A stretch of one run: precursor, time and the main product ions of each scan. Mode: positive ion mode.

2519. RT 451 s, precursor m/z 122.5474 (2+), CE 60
mz <- c(107.0733, 99.5316, 97.0288, 90.5264, 88.5257, 88.0237, 79.5204, 79.0186, 76.5159, 70.0133, 67.5107, 58.5054, 56.9657)
relInt <- c(3, 6, 3, 10, 2, 52, 4, 67, 19, 8, 31, 8, 100)

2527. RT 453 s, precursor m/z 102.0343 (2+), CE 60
mz <- c(92.3046, 88.0238, 85.5212, 79.0186, 76.5159, 74.0972, 67.5107, 61.0405, 60.0452, 58.5055, 58.0660, 56.9657)
relInt <- c(3, 20, 3, 20, 25, 7, 26, 6, 6, 3, 42, 100)

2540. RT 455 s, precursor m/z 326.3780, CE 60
mz <- c(326.3770, 186.2215, 110.8405, 58.0660, 57.0707)
relInt <- c(100, 10, 10, 20, 15)

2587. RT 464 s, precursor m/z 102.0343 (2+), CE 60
mz <- c(92.3040, 88.0239, 79.0184, 76.5158, 74.0972, 67.5107, 61.0406, 60.0452, 58.5054, 58.0660, 56.9657)
relInt <- c(7, 20, 18, 23, 9, 25, 7, 8, 7, 41, 100)

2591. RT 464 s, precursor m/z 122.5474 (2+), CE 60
mz <- c(107.0733, 99.5316, 97.0289, 90.5264, 88.5257, 88.0237, 81.0705, 79.5205, 79.0185, 76.5159, 70.0133, 67.5107, 58.5054, 56.9656)
relInt <- c(3, 6, 3, 9, 2, 49, 2, 2, 66, 19, 8, 30, 8, 100)

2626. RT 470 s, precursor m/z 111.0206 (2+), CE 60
mz <- c(133.9746, 117.9598, 116.9722, 115.9643, 106.0151, 99.5127, 98.0078, 97.0101, 89.0024, 88.5035, 88.0048, 69.0706, 57.9357, 55.0551)
relInt <- c(28, 14, 34, 91, 16, 6, 20, 100, 12, 33, 75, 10, 11, 18)

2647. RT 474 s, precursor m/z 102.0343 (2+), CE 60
mz <- c(92.3075, 92.3025, 88.0238, 79.0186, 76.5159, 74.0971, 67.5107, 61.0405, 60.0452, 58.5054, 58.0660, 56.9657)
relInt <- c(3, 3, 18, 18, 24, 7, 28, 8, 8, 5, 46, 100)

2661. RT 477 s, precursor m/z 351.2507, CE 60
mz <- c(351.2500, 333.6946, 310.3499, 228.9373, 165.8447, 124.9088, 105.0705, 92.1224, 91.0549, 79.0549, 77.0611, 55.0551)
relInt <- c(100, 4, 3, 3, 4, 3, 4, 3, 3, 4, 3, 5)

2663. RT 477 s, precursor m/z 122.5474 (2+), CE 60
mz <- c(107.0733, 99.5316, 97.0290, 90.5265, 88.5257, 88.0238, 81.0706, 79.5204, 79.0186, 76.5159, 70.0133, 67.5107, 58.5054, 56.9657)
relInt <- c(3, 7, 3, 10, 2, 51, 3, 3, 65, 20, 8, 30, 8, 100)

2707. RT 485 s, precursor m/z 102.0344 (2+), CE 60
mz <- c(92.3027, 88.0238, 85.5210, 79.0185, 76.5159, 74.0972, 67.5107, 61.0405, 60.0452, 58.5055, 58.0660, 56.9657)
relInt <- c(6, 19, 2, 18, 25, 9, 21, 9, 11, 3, 55, 100)

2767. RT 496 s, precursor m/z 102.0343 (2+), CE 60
mz <- c(92.3020, 88.0237, 79.0185, 76.5158, 74.0972, 74.0606, 72.0814, 70.0131, 67.5106, 61.0404, 60.0453, 58.5054, 58.0660, 56.9657)
relInt <- c(3, 19, 19, 19, 16, 3, 2, 2, 23, 11, 16, 2, 65, 100)

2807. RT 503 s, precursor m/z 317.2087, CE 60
mz <- c(317.2085, 285.1577, 184.8502, 119.0853, 105.0701, 93.0707, 91.0546, 81.0703, 70.0660, 60.0451, 55.0550, 51.0710)
relInt <- c(100, 17, 15, 19, 17, 16, 16, 22, 15, 15, 16, 15)

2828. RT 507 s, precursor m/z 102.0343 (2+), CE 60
mz <- c(92.3053, 88.0237, 79.0186, 76.5159, 74.0972, 72.0815, 67.5107, 61.0486, 61.0405, 60.0453, 58.5054, 58.0660, 56.9657, 56.0504)
relInt <- c(6, 24, 18, 19, 21, 6, 30, 8, 13, 18, 5, 100, 97, 3)

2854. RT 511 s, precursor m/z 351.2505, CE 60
mz <- c(351.2501, 137.9712, 91.0547, 85.0197, 58.0178)
relInt <- c(100, 5, 6, 4, 4)

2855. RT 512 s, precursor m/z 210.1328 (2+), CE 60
mz <- c(146.9617, 128.9509, 120.9649, 119.9681, 119.9575, 109.1017, 95.0861, 91.0546, 81.0706, 69.0707, 67.0551, 57.0706, 56.9657, 55.0551)
relInt <- c(7, 10, 7, 7, 8, 9, 10, 6, 24, 23, 21, 7, 100, 36)

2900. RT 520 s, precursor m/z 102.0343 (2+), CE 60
mz <- c(92.3030, 88.0239, 79.0186, 76.5159, 74.0972, 74.0608, 72.0814, 67.5107, 61.0487, 61.0405, 60.0452, 58.0660, 56.9657, 56.0504)
relInt <- c(4, 13, 13, 14, 16, 3, 4, 18, 5, 12, 15, 100, 67, 3)

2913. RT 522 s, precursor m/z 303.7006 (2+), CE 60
mz <- c(262.1435, 121.1010, 119.0860, 105.0701, 95.0861, 93.0703, 92.3018, 91.0547, 81.0705, 79.0549, 67.0551, 58.0659, 56.9656, 55.0551)
relInt <- c(9, 10, 9, 14, 11, 15, 15, 100, 10, 15, 29, 16, 45, 8)

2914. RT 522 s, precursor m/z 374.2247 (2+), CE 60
mz <- c(337.2275, 319.2187, 279.1851, 189.1331, 180.1274, 160.1122, 146.0964, 132.0805, 130.0650, 118.0651, 106.0653, 91.0547, 87.0447, 59.0500)
relInt <- c(12, 19, 15, 28, 26, 17, 100, 14, 14, 20, 11, 18, 27, 62)

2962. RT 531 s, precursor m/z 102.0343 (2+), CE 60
mz <- c(88.0238, 84.0814, 79.0186, 76.5159, 74.0971, 74.0609, 72.0815, 67.5107, 61.0486, 61.0405, 60.0452, 58.0660, 56.9657, 56.0503)
relInt <- c(9, 4, 9, 10, 18, 3, 5, 16, 5, 15, 14, 100, 46, 5)

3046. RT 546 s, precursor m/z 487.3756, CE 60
mz <- c(487.3773, 149.0964, 110.9435, 91.0547, 81.0705, 67.0551, 56.0460)
relInt <- c(100, 1, 2, 1, 2, 2, 1)

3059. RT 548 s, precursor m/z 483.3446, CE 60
mz <- c(483.3447, 465.3322, 316.9290, 172.1811, 87.0447, 57.0707, 55.0552)
relInt <- c(100, 1, 1, 1, 1, 1, 1)

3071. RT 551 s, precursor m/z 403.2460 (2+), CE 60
mz <- c(337.2267, 319.2156, 241.1567, 212.1355, 189.6342, 189.1329, 180.1276, 160.1124, 146.0965, 130.0651, 118.0655, 91.0549, 87.0447, 59.0500)
relInt <- c(15, 18, 15, 12, 12, 43, 25, 15, 100, 15, 23, 16, 27, 66)

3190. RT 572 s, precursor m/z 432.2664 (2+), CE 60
mz <- c(319.2151, 241.1562, 189.6350, 189.1328, 180.1279, 160.1120, 146.0963, 132.0810, 131.0728, 130.0653, 118.0655, 106.0656, 91.0549, 87.0447)
relInt <- c(22, 15, 12, 50, 40, 14, 100, 20, 13, 13, 23, 12, 16, 32)

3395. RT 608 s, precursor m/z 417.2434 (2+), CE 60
mz <- c(423.2648, 319.2168, 204.1386, 203.1307, 180.1277, 146.0965, 130.0652, 118.0651, 95.0862, 91.0549, 87.0447, 81.0706, 67.0551, 59.0500)
relInt <- c(17, 34, 15, 11, 46, 100, 13, 13, 12, 21, 66, 12, 12, 88)

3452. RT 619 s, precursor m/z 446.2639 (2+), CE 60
mz <- c(423.2637, 319.2166, 232.1513, 204.1382, 180.6292, 180.1277, 172.1127, 158.0963, 146.0964, 145.0888, 130.0653, 118.0654, 91.0541, 87.0447)
relInt <- c(12, 37, 25, 19, 11, 64, 10, 15, 100, 10, 14, 20, 17, 44)

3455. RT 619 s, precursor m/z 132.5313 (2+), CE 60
mz <- c(135.9702, 118.9678, 117.9598, 115.9644, 109.5157, 107.0129, 100.5105, 98.0078, 97.5123, 97.0101, 90.0012, 89.0026, 88.0049, 59.9311)
relInt <- c(22, 23, 75, 15, 11, 8, 34, 84, 7, 12, 7, 100, 14, 8)

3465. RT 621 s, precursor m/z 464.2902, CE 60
mz <- c(464.2896, 356.3435, 315.2289, 313.2117, 301.0484, 278.9473, 172.0499, 114.9975, 89.0603, 81.0707, 69.0709, 67.0550, 57.0710, 55.0551)
relInt <- c(85, 5, 100, 5, 5, 5, 7, 5, 9, 5, 6, 6, 5, 5)

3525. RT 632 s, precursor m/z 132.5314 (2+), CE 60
mz <- c(135.9702, 118.9678, 117.9598, 115.9644, 109.5156, 107.0129, 100.5104, 98.0078, 97.5123, 97.0100, 89.5037, 89.0026, 88.0049, 59.9311)
relInt <- c(23, 26, 79, 15, 12, 11, 30, 100, 8, 12, 7, 96, 13, 8)

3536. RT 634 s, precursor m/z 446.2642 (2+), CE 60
mz <- c(481.3035, 423.2643, 365.2217, 319.2175, 232.1513, 204.1385, 203.1304, 180.1277, 146.0965, 130.0652, 119.0854, 118.0658, 91.0540, 87.0447)
relInt <- c(9, 12, 11, 35, 11, 14, 15, 39, 100, 14, 11, 20, 18, 59)

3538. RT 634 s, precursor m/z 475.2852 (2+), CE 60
mz <- c(423.2634, 319.2168, 232.1513, 204.1383, 180.6295, 180.1277, 158.0963, 146.0965, 145.0889, 144.0810, 130.0652, 118.0654, 91.0549, 87.0448)
relInt <- c(12, 50, 27, 32, 17, 66, 13, 100, 12, 13, 17, 24, 23, 57)

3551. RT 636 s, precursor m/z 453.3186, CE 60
mz <- c(453.3188, 395.4016, 246.9527, 234.2150, 187.0373, 139.1653, 105.0708, 81.0703, 57.0707, 55.0551)
relInt <- c(100, 1, 1, 1, 2, 1, 1, 1, 2, 3)

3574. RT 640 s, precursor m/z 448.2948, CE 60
mz <- c(448.2953, 410.7350, 392.7190, 389.3122, 302.0108, 299.2341, 243.1722, 172.0486, 94.9133, 79.0550, 69.0707, 59.0499, 57.0707, 55.0551)
relInt <- c(75, 4, 3, 3, 3, 100, 4, 6, 3, 4, 4, 3, 4, 4)

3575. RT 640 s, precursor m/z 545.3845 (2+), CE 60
mz <- c(177.1120, 165.0909, 147.0809, 146.0966, 133.0859, 121.0651, 103.0545, 95.0497, 93.0704, 92.3020, 91.0548, 89.0603, 87.0446, 85.1019)
relInt <- c(15, 15, 14, 8, 46, 53, 8, 34, 30, 11, 65, 100, 34, 20)

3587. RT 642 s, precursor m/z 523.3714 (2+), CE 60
mz <- c(289.2517, 177.1120, 165.0912, 133.0861, 121.0651, 107.0496, 103.0546, 95.0495, 93.0706, 91.0549, 89.0603, 87.0446, 85.1018, 73.0292)
relInt <- c(11, 15, 14, 50, 56, 10, 12, 25, 28, 43, 100, 29, 30, 22)

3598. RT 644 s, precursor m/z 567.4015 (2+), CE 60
mz <- c(133.1015, 133.0862, 121.1017, 121.0651, 119.0858, 107.0860, 105.0704, 95.0861, 95.0497, 93.0704, 91.0548, 89.0603, 81.0706, 79.0549)
relInt <- c(45, 38, 37, 45, 73, 58, 74, 100, 36, 63, 74, 82, 62, 37)

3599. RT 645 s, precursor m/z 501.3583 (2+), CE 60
mz <- c(501.3536, 165.0910, 133.0862, 121.0651, 103.0547, 95.0497, 93.0705, 92.3019, 91.0548, 89.0603, 87.0447, 85.1018, 73.0292, 71.0864)
relInt <- c(35, 21, 57, 78, 19, 30, 33, 10, 50, 100, 34, 34, 21, 48)

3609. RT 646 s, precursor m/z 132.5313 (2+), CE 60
mz <- c(135.9702, 118.9678, 117.9598, 115.9644, 109.5157, 107.0129, 100.5105, 99.0064, 98.0078, 97.0100, 90.0012, 89.0026, 88.0049, 59.9311)
relInt <- c(21, 25, 78, 15, 13, 10, 37, 7, 100, 14, 7, 99, 13, 9)

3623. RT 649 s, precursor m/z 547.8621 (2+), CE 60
mz <- c(910.5017, 909.5001, 857.5557, 701.3933, 657.3655, 133.0861, 95.0859, 93.0707, 92.3043, 91.0548, 89.0603, 85.1019, 81.0705, 79.0549)
relInt <- c(34, 100, 22, 24, 22, 33, 23, 20, 29, 37, 64, 27, 22, 26)

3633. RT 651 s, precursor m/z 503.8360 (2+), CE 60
mz <- c(822.4468, 821.4465, 813.5258, 319.2163, 232.1510, 180.1274, 146.0960, 105.0704, 92.3021, 91.0546, 89.0601, 87.0447, 85.1017, 71.0863)
relInt <- c(37, 100, 22, 19, 29, 46, 66, 19, 32, 36, 39, 35, 28, 49)

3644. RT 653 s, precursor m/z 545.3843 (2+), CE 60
mz <- c(545.3880, 333.2778, 289.2520, 177.1122, 165.0907, 147.0802, 133.0860, 121.0650, 95.0496, 93.0704, 91.0548, 89.0603, 87.0446, 85.1018)
relInt <- c(15, 11, 12, 12, 12, 11, 47, 51, 28, 23, 58, 100, 27, 25)

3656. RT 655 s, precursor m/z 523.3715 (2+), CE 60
mz <- c(333.2768, 177.1118, 165.0907, 147.0805, 133.0860, 121.0649, 103.0547, 95.0498, 93.0704, 91.0548, 89.0603, 87.0446, 85.1018, 73.0291)
relInt <- c(10, 14, 13, 11, 45, 60, 18, 35, 35, 51, 100, 31, 36, 20)

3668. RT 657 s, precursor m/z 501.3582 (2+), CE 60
mz <- c(177.1115, 165.0912, 133.0861, 121.0650, 103.0545, 95.0497, 93.0706, 92.3022, 91.0547, 89.0604, 87.0447, 85.1017, 73.0292, 71.0863)
relInt <- c(7, 14, 44, 58, 16, 38, 35, 18, 50, 100, 29, 25, 20, 48)

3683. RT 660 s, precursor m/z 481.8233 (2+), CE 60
mz <- c(946.6037, 945.6072, 778.4240, 777.4213, 495.2594, 329.2450, 169.0469, 133.0862, 92.3029, 91.0550, 89.0605, 85.1019, 73.0292, 71.0863)
relInt <- c(12, 32, 38, 100, 9, 26, 11, 12, 24, 25, 48, 33, 30, 57)

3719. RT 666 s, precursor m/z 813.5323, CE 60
mz <- c(813.5316, 319.6548, 318.2624, 241.0382, 155.0675, 127.0368, 120.1499, 83.0112, 79.0559, 59.0501)
relInt <- c(100, 3, 3, 3, 4, 5, 3, 4, 2, 3)

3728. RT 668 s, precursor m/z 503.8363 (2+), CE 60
mz <- c(822.4498, 821.4523, 569.3099, 319.2171, 180.1282, 146.0964, 133.0865, 118.0653, 92.3029, 91.0549, 89.0604, 87.0448, 85.1018, 71.0865)
relInt <- c(42, 100, 11, 21, 25, 64, 11, 20, 18, 34, 48, 34, 27, 48)

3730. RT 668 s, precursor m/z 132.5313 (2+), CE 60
mz <- c(135.9702, 118.9678, 117.9598, 115.9643, 109.5157, 100.5104, 99.0064, 98.5086, 98.0078, 97.0101, 90.0012, 89.0026, 88.0049, 59.9311)
relInt <- c(22, 25, 80, 14, 11, 36, 7, 7, 91, 12, 7, 100, 14, 8)

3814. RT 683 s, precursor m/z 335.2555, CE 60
mz <- c(335.2548, 135.3504, 135.1445, 92.3048, 86.2775, 82.4344, 65.3217, 61.8500, 51.0770, 50.6212)
relInt <- c(100, 7, 5, 14, 4, 4, 5, 4, 4, 4)

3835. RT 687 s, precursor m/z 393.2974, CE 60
mz <- c(393.2968, 281.1721, 236.2389, 81.0704, 67.0548, 57.0707)
relInt <- c(100, 13, 8, 12, 6, 9)

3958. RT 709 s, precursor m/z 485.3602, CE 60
mz <- c(485.3597, 466.7687, 354.0334, 240.1514, 219.1116, 105.0695, 87.0445, 69.0707, 67.0550, 59.0499, 57.0707, 55.0550, 53.9290, 53.9268)
relInt <- c(100, 1, 1, 2, 1, 2, 3, 1, 3, 2, 2, 1, 3, 2)

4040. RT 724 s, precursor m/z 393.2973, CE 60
mz <- c(393.2966, 224.6119, 158.7497, 129.1320, 110.6251, 92.3049, 50.9459)
relInt <- c(100, 6, 6, 5, 5, 28, 4)

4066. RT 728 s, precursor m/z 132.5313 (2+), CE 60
mz <- c(135.9701, 118.9677, 117.9598, 115.9644, 109.5155, 107.0129, 100.5104, 99.0062, 98.0077, 97.0100, 90.0012, 89.0026, 88.0048, 59.9311)
relInt <- c(22, 24, 78, 14, 10, 10, 37, 8, 90, 13, 7, 100, 15, 10)

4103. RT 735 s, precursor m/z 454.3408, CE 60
mz <- c(454.3430, 223.8181, 172.0496, 89.0604, 81.0705, 73.0293, 71.9219, 57.0708, 57.0496)
relInt <- c(100, 10, 13, 11, 9, 13, 8, 12, 7)

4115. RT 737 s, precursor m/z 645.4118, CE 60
mz <- c(645.4081, 388.4428, 327.2300, 91.0551, 89.0602, 87.0448, 81.0703, 79.9458, 73.0293, 67.0551, 59.0500, 56.0647, 55.0551)
relInt <- c(100, 25, 55, 26, 41, 36, 25, 23, 33, 56, 24, 19, 40)

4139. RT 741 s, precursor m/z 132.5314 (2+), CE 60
mz <- c(135.9702, 118.9678, 117.9598, 115.9644, 109.5157, 107.0129, 100.5105, 98.5088, 98.0078, 97.0101, 89.0026, 88.5073, 88.0049, 59.9311)
relInt <- c(23, 25, 75, 15, 12, 9, 35, 8, 94, 12, 100, 9, 15, 9)

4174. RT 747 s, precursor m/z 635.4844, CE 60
mz <- c(635.4860, 451.7790, 81.0706, 67.0550, 60.0452)
relInt <- c(100, 6, 4, 6, 6)

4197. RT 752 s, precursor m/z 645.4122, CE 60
mz <- c(645.4141, 491.5198, 480.3626, 327.2299, 89.0603, 87.0452, 73.0291, 67.0556, 66.0865, 57.0710, 55.0552)
relInt <- c(100, 18, 20, 39, 22, 16, 17, 21, 16, 18, 28)

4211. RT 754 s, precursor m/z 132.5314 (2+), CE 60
mz <- c(135.9702, 118.9678, 117.9599, 115.9644, 109.5157, 107.0130, 100.5105, 98.5089, 98.0078, 97.5120, 97.0101, 89.0026, 88.0049, 59.9311)
relInt <- c(24, 25, 78, 15, 12, 9, 38, 8, 99, 8, 13, 100, 14, 9)

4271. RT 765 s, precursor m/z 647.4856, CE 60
mz <- c(647.4827, 590.8526, 350.7593, 335.2177, 284.2651, 283.2609, 171.0675, 170.8868, 81.0705, 57.9461, 57.0707)
relInt <- c(100, 9, 7, 14, 8, 10, 7, 7, 8, 6, 11)

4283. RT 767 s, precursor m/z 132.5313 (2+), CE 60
mz <- c(135.9702, 118.9678, 117.9599, 115.9645, 109.5157, 107.0130, 100.5105, 98.0078, 97.5122, 97.0102, 89.0026, 88.5072, 88.0049, 59.9311)
relInt <- c(23, 25, 69, 15, 10, 7, 32, 85, 7, 13, 100, 7, 13, 8)

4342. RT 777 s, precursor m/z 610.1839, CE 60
mz <- c(355.0696, 299.0619, 285.0095, 283.0298, 268.9785, 266.9995, 239.0949, 167.0552, 114.0737, 91.0579, 79.0216, 73.0475, 62.9904, 61.0114)
relInt <- c(14, 11, 15, 4, 14, 6, 11, 14, 8, 100, 7, 26, 10, 8)

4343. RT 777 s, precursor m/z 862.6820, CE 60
mz <- c(200.2372, 116.1438)
relInt <- c(100, 16)

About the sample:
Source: Rattus norvegicus
Mass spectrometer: Thermo Q Exactive Orbitrap
Preparation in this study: Feces (100 mg) extracted with 75% methanol, sonicated, centrifuged and filtered; reversed-phase UPLC HSS T3 column, Thermo Q Exactive Orbitrap.
Treatment: Rhododendron molle extract
Dose: 0.07875 g/kg body weight
Health: CCl4-induced liver fibrosis
Material: feces
Time: 2 weeks
Study: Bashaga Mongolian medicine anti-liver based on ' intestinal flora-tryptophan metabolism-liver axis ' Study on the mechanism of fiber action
